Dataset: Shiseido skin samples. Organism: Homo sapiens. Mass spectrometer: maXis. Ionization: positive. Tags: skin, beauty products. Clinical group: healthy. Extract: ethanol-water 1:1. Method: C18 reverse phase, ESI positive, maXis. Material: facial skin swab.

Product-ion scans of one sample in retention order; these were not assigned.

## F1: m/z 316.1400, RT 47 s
strong (>30%): 228.125 316.142
medium (5-30%): 88.038 95.085 149.058 192.103 211.112 224.128 252.874 269.865 295.907 313.937
weak (<5%): 216.886 225.135 296.917 298.191 298.888 299.912

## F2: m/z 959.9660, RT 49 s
strong (>30%): 959.967
medium (5-30%): 569.763 631.011 645.211 720.692 764.111 778.135 957.989 958.044
weak (<5%): 245.939 360.922 453.955 687.426 690.247 788.608 869.730 922.024 952.223

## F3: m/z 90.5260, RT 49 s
strong (>30%): 79.017 88.023

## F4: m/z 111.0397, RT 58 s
strong (>30%): 79.019 88.023 97.029 99.977 100.010 105.013
medium (5-30%): 96.008

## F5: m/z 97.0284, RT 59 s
strong (>30%): 78.996 84.530

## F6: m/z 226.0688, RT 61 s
strong (>30%): 226.069
medium (5-30%): 113.020 137.011 154.048 166.958 173.923 179.062 184.936 184.976 185.017 200.944 206.913 208.957 215.023
weak (<5%): 209.000 209.944

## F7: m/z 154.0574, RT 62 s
strong (>30%): 154.057
medium (5-30%): 81.049 85.101 88.955 124.997 125.009 141.049 152.046
weak (<5%): 117.037 119.895 131.974 145.018

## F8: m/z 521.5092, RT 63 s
strong (>30%): 247.929 271.928 310.947 339.791 349.903 377.893 379.834 387.823 427.829 433.389 445.804 464.180 489.547 501.215 503.156 507.498 508.014 516.501

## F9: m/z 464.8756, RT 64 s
strong (>30%): 332.870 368.887 410.846 428.849 446.861
medium (5-30%): 350.868 369.917 375.813 381.835 396.330 399.860 412.870 429.843 430.871 436.513 440.846 448.874 449.825

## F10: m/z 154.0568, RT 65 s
strong (>30%): 154.057
medium (5-30%): 88.950 107.084 113.964 125.001 127.011 144.029 147.027

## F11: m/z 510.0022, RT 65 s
strong (>30%): 282.165 373.447 434.782 507.493
medium (5-30%): 188.988 216.953 299.844 312.971 339.383 369.831 397.838 434.866 443.989 463.489 475.830 492.849 498.484 500.986

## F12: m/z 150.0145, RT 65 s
strong (>30%): 84.958 150.015
medium (5-30%): 87.045 89.058 95.047 107.071 120.981 143.907

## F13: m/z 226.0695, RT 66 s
strong (>30%): 184.968 226.071
medium (5-30%): 113.021 165.941 166.956 176.099 183.934 185.964 188.991 202.981 206.933 207.982 219.082
weak (<5%): 112.992 201.963 204.258

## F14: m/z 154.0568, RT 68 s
strong (>30%): 154.056
medium (5-30%): 106.965 113.965 126.011 134.986 141.048
weak (<5%): 124.969 124.995

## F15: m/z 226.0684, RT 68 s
strong (>30%): 226.067
medium (5-30%): 138.966 154.045 165.925 166.960 167.067 173.076 182.941 182.988 184.968 185.968 186.964 200.941 201.014 202.986 207.987 209.962
weak (<5%): 85.043

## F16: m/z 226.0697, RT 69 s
strong (>30%): 226.071
medium (5-30%): 155.917 158.005 166.044 166.955 167.065 184.968 202.980 209.183 209.971 214.004
weak (<5%): 170.991 187.101

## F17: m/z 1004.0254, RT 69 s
strong (>30%): 943.992
medium (5-30%): 158.081 299.928 377.895 453.946 527.916 781.103 789.982 831.657 922.007 922.677 943.912 945.012 945.113 946.002
weak (<5%): 677.994 908.622 945.205

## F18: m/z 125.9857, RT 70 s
strong (>30%): 84.960 89.964
medium (5-30%): 88.955 97.005
weak (<5%): 108.999

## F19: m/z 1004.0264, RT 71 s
strong (>30%): 943.994
medium (5-30%): 157.080 358.937 459.329 476.988 625.826 661.639 720.686 767.115 790.002 798.728 836.609 867.975 883.000 902.003 944.118 945.002
weak (<5%): 565.966

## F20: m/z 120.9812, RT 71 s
strong (>30%): 84.960 102.971
medium (5-30%): 120.981

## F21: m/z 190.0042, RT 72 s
strong (>30%): 125.985 152.951 162.007 170.965
medium (5-30%): 84.956 84.996 85.962 99.986 126.094 130.968 134.936 137.012 143.998 163.007 166.002 166.984 171.066

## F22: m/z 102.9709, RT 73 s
strong (>30%): 84.959 88.024 91.032 97.028
medium (5-30%): 99.883 102.971

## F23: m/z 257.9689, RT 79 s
strong (>30%): 161.008 177.902 194.905 219.918 239.148 243.796
medium (5-30%): 133.086 152.951 205.022 213.003 216.943 219.218 231.054 234.901 237.064 238.962 240.147 252.975

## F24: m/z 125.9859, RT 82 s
strong (>30%): 97.004 99.001 106.996
medium (5-30%): 86.919 88.947 88.987 89.967 107.974 108.986 117.013 120.981 125.989

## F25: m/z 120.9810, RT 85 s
strong (>30%): 84.960 102.969
medium (5-30%): 85.964 120.981

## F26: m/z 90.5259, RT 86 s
strong (>30%): 79.518 88.022
medium (5-30%): 81.977
weak (<5%): 86.962

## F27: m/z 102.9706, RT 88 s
strong (>30%): 84.961 88.027
medium (5-30%): 75.984 79.018 85.963 97.028 102.969

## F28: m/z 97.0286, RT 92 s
strong (>30%): 79.001

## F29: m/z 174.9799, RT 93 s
strong (>30%): 174.981
medium (5-30%): 125.000 138.962 154.057 156.963
weak (<5%): 84.959 106.993 129.027 137.964 138.934 151.937 153.056 158.001 164.962

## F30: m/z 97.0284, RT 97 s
strong (>30%): 78.996 87.003
